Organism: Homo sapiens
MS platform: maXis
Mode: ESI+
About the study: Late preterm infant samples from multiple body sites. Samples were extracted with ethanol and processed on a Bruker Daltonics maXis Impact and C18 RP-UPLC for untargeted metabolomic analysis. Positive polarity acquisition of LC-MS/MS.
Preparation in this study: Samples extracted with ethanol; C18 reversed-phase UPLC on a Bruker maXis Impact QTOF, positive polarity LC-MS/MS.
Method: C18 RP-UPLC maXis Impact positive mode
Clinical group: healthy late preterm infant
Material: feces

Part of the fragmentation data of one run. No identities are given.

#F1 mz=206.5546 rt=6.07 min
strong (>30%): 105.0335 178.9991 197.0105
medium (5-30%): 77.0385 95.0487 106.0369 117.0009 150.9830 160.9879 168.9958 180.0029 184.0010

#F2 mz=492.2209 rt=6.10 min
strong (>30%): 105.0327 149.0581 334.0919
medium (5-30%): 150.0622 184.0718 197.0092 215.0194 267.0504 285.0607 326.1624 335.0958 335.1678 355.2101 371.0757 373.2212 389.0860 391.2310 475.0994 476.1030
weak (<5%): 326.6631

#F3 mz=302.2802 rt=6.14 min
strong (>30%): 91.0538 210.2187 302.2797
medium (5-30%): 92.0587 105.0330 211.2241 245.0673 300.2859

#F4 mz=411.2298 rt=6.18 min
strong (>30%): 411.2304
medium (5-30%): 93.0678 105.0310 135.1161 211.1422 245.0459 247.0763 267.0500 409.2479
weak (<5%): 91.0526 95.0852 125.0918 145.1010 183.1148 215.0164 229.1423

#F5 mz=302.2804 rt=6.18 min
strong (>30%): 91.0535 210.2190 302.2800
medium (5-30%): 211.2230 226.2121

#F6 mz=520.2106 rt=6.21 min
strong (>30%): 149.0575
medium (5-30%): 105.0322 150.0610 184.0712 193.0826

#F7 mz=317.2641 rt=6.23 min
strong (>30%): 105.0325 149.0578
medium (5-30%): 95.0848 109.0996 150.0612
weak (<5%): 81.0696

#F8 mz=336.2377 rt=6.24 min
strong (>30%): 91.0531 105.0338 149.0570 197.0067 210.2185 215.0202 246.1968 302.2799
medium (5-30%): 95.0834 106.0361 109.1013 119.0872 121.1001 137.0937 141.1236 150.0629 151.0616 160.9873 229.0729 231.0866 243.0887 247.0826 261.0956 267.0529 269.1134 285.0613 303.2874 334.2020

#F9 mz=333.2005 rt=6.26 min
strong (>30%): 105.0325 149.0580
medium (5-30%): 150.0616 215.0193

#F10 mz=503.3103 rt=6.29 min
strong (>30%): 503.3118
medium (5-30%): 105.0339 163.0727 345.1985 441.3290 501.2741 501.3318
weak (<5%): 105.0694 109.0991 119.0846 121.0975 133.0992 145.1027 149.0575 149.0941 163.1134 187.1478 213.1026 215.0182 229.0693 233.0697 346.2026 347.1777 347.2137 371.1989 387.2006 423.3185 442.3315

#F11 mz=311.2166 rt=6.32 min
strong (>30%): 105.0322 149.0574
medium (5-30%): 293.2059
weak (<5%): 91.0545 93.0702 195.1337

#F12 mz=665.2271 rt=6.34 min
strong (>30%): 337.0994 351.1152
medium (5-30%): 338.1029 352.1181

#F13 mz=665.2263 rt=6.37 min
strong (>30%): 337.0991 351.1147
medium (5-30%): 338.1026 352.1183

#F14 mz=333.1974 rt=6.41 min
strong (>30%): 149.0574
medium (5-30%): 105.0322 150.0607
weak (<5%): 333.1981

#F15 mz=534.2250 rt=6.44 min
strong (>30%): 149.0574
medium (5-30%): 105.0321 150.0607 193.0828

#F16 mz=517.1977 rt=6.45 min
strong (>30%): 149.0574
medium (5-30%): 105.0318 150.0605 193.0826

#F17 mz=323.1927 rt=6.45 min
strong (>30%): 136.9978
medium (5-30%): 109.0030 155.0083
weak (<5%): 211.0702

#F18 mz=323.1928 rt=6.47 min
strong (>30%): 136.9978
medium (5-30%): 109.0038 155.0080
weak (<5%): 211.0696

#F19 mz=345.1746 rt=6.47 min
strong (>30%): 105.0326 163.0723 345.1759
medium (5-30%): 106.0376 164.0763 211.2025 215.0391 233.0496 289.1130

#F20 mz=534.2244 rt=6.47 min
strong (>30%): 149.0573
medium (5-30%): 105.0319 150.0609 193.0831
weak (<5%): 113.0582

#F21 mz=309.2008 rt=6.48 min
strong (>30%): 165.0886 179.1045
medium (5-30%): 105.0321 107.0845 131.0858 145.0988 149.0570 149.0924 166.0908 193.1200 247.2032
weak (<5%): 81.0694 91.0518 93.0639 95.0872 105.0689 109.1005 119.0848 121.1022 123.0432 123.1161 125.0929 161.0906 181.1180 192.1379 245.1870 248.2028 263.2027

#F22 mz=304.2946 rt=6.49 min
strong (>30%): 91.0533 212.2336 304.2946
medium (5-30%): 92.0567 213.2369

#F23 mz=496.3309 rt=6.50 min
strong (>30%): 184.0700
medium (5-30%): 104.1056 124.9978 185.0733 496.3312
weak (<5%): 86.0960 313.2673

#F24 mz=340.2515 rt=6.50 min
strong (>30%): 91.0527 105.0319 163.0733 246.1936 338.2542
medium (5-30%): 92.0558 149.0911 210.2179 211.2198 212.2331 248.1884 302.2769 338.1013 340.2504
weak (<5%): 247.1989 293.2033

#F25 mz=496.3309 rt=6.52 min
strong (>30%): 184.0699
medium (5-30%): 86.0955 104.1054 124.9976 185.0732 496.3313
weak (<5%): 313.2672

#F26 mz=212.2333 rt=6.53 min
strong (>30%): 105.0311 212.2333
medium (5-30%): 149.0577

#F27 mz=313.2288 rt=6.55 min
strong (>30%): 105.0321 149.0573
medium (5-30%): 313.2299

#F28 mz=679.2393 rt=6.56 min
strong (>30%): 337.0985 365.1291
medium (5-30%): 338.1018 366.1327

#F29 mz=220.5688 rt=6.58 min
strong (>30%): 105.0317 178.9994 197.0078 215.0191
medium (5-30%): 77.0397 95.0468 106.0346 150.9822 160.9875 168.9914 198.0127 216.0279
weak (<5%): 164.9611

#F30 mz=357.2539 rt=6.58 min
strong (>30%): 105.0318 163.0724 357.2550
medium (5-30%): 164.0763

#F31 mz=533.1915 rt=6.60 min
strong (>30%): 105.0318 163.0725 362.1212 503.1288
medium (5-30%): 106.0348 164.0760 178.9976 197.0078 215.0183 359.0738 363.1237 399.1057 504.1324 505.1312 521.1359 531.3513

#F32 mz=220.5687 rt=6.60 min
strong (>30%): 105.0332 178.9989 197.0077 215.0188
medium (5-30%): 77.0393 95.0481 148.9874 150.9810 160.9878 168.9926 198.0111 216.0179 219.0134

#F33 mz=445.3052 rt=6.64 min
strong (>30%): 443.2920 445.3061
medium (5-30%): 105.0313 135.0785 135.1156 149.0581 163.0728 247.1669 401.1609 419.1691 437.1792
weak (<5%): 109.0988 163.1066 167.0690 201.1231 215.0193 397.3081 420.1832 443.2110

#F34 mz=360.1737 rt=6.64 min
strong (>30%): 105.0322 163.0722
medium (5-30%): 106.0351 164.0768 215.0188

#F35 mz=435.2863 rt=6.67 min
strong (>30%): 155.0674
medium (5-30%): 89.0594 101.0942 111.0429 145.1195 156.0716 157.0827 163.1304 173.0780 217.1041 261.1273 317.1906
weak (<5%): 105.0316 149.0565 218.1094

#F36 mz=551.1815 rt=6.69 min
strong (>30%): 149.0569
medium (5-30%): 105.0317 150.0604 193.0826

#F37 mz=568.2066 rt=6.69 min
strong (>30%): 149.0569
medium (5-30%): 105.0318 150.0605 193.0825
weak (<5%): 233.0743

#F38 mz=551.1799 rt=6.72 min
strong (>30%): 149.0569
medium (5-30%): 105.0314 150.0602 163.0724 193.0828 333.0889

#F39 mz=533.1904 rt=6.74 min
strong (>30%): 105.0318 163.0723 362.1208 399.1035 503.1280 521.1377
medium (5-30%): 106.0350 149.0569 164.0756 197.0081 215.0182 301.1036 363.1227 381.0938 400.1065 504.1308 522.1411
weak (<5%): 178.9986 505.1336

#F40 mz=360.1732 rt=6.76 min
strong (>30%): 105.0318 163.0724
medium (5-30%): 106.0354 164.0757 197.0083 215.0184

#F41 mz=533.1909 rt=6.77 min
strong (>30%): 105.0318 163.0723 362.1205 399.1038 503.1279
medium (5-30%): 106.0352 149.0567 164.0756 178.9988 197.0086 215.0182 301.1033 363.1240 381.0938 400.1070 504.1317 521.1376 522.1414
weak (<5%): 240.0863 505.1343

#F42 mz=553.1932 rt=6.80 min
strong (>30%): 553.1929
medium (5-30%): 106.0478 149.0571 163.0716 333.0882 334.0911 431.1584
weak (<5%): 105.0318 133.0848 164.0770 177.1092 227.1230 233.0744 342.2928 370.2895 388.2970 389.3022 432.1646

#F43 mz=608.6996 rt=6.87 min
strong (>30%): 89.0580 121.0623 133.0826 144.0741 177.1086 247.2000 451.2194 605.4089 606.4120
medium (5-30%): 85.1003 102.0657 124.0794 131.0669 146.0919 147.0779 155.0969 165.0876 166.0869 188.0994 221.1327 248.2014 291.2253 363.1692 407.1963 452.2238 495.2448 539.2716

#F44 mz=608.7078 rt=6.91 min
strong (>30%): 605.4195 606.4231
medium (5-30%): 89.0598 121.0643 133.0858 144.0763 177.1118 247.2040 291.2302 407.2008 451.2279 495.2550
weak (<5%): 102.0679 124.0797 165.0892 166.0898

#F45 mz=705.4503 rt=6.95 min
strong (>30%): 89.0622 121.0676 133.0889 177.1158 227.2054 247.2108 291.2381 702.4297 702.9321
medium (5-30%): 87.0462 102.0699 124.0838 144.0800 146.0970 147.0835 155.1032 165.0947 166.0945 188.1075 221.1427 248.2140 292.2414 365.1441 407.2113 451.2389 495.2675 703.4337 703.9321

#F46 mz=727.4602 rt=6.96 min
strong (>30%): 727.4515
medium (5-30%): 89.0621 133.0889 177.1160 247.2109 291.2379 724.4431 724.9470 725.4471
weak (<5%): 87.0469 102.0700 121.0676 124.0839 144.0802 147.0840 149.1000 165.0943 166.0947 175.1009 188.1071 221.1424 227.2048 248.2142 292.2414 407.2128 451.2388 495.2675 725.9520

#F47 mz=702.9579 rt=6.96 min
strong (>30%): 89.0624 133.0890 177.1161 227.2054 247.2107 291.2379
medium (5-30%): 85.1039 87.0469 102.0708 121.0678 124.0839 131.0729 144.0801 147.0831 149.0989 155.1032 165.0944 166.0940 188.1071 210.1210 221.1432 228.2084 248.2137 292.2414 365.1430 407.2112 451.2404 495.2668

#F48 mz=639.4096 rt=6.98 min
strong (>30%): 89.0622 121.0678 133.0893 177.1163 227.2061 247.2112 636.3906 636.8923 637.3925
medium (5-30%): 85.1042 87.0467 102.0706 124.0845 144.0806 146.0980 147.0838 149.0989 155.1034 165.0946 166.0948 221.1447 248.2155 291.2388 292.2437 407.2131 451.2394 495.2678 637.8942

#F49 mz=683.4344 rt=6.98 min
strong (>30%): 683.4263
medium (5-30%): 89.0624 133.0893 177.1163 247.2112 291.2382 680.4184 680.9200
weak (<5%): 85.1038 87.0463 102.0711 121.0675 124.0836 144.0812 146.0977 147.0843 149.0997 165.0950 166.0946 210.1225 221.1428 227.2063 248.2140 407.2127 451.2403 495.2681 681.4222 681.9234

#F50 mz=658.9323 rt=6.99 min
strong (>30%): 89.0623 121.0677 133.0893 144.0809 177.1167 227.2062 247.2109 291.2385
medium (5-30%): 85.1043 87.0466 102.0708 124.0840 147.0840 149.0999 155.1033 165.0944 166.0948 188.1077 221.1425 228.2095 248.2135 292.2425 363.1863 407.2138 451.2394 452.2454 495.2644 539.2968

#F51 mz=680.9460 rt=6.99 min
strong (>30%): 89.0627 121.0676 133.0894 177.1164 247.2109 291.2387 365.1446
medium (5-30%): 85.1046 87.0467 102.0710 124.0844 144.0807 147.0837 149.1001 165.0949 166.0950 175.1004 188.1073 221.1434 227.2043 248.2143 337.1122 366.1456 407.2134 451.2405 495.2684 677.4617 678.4644
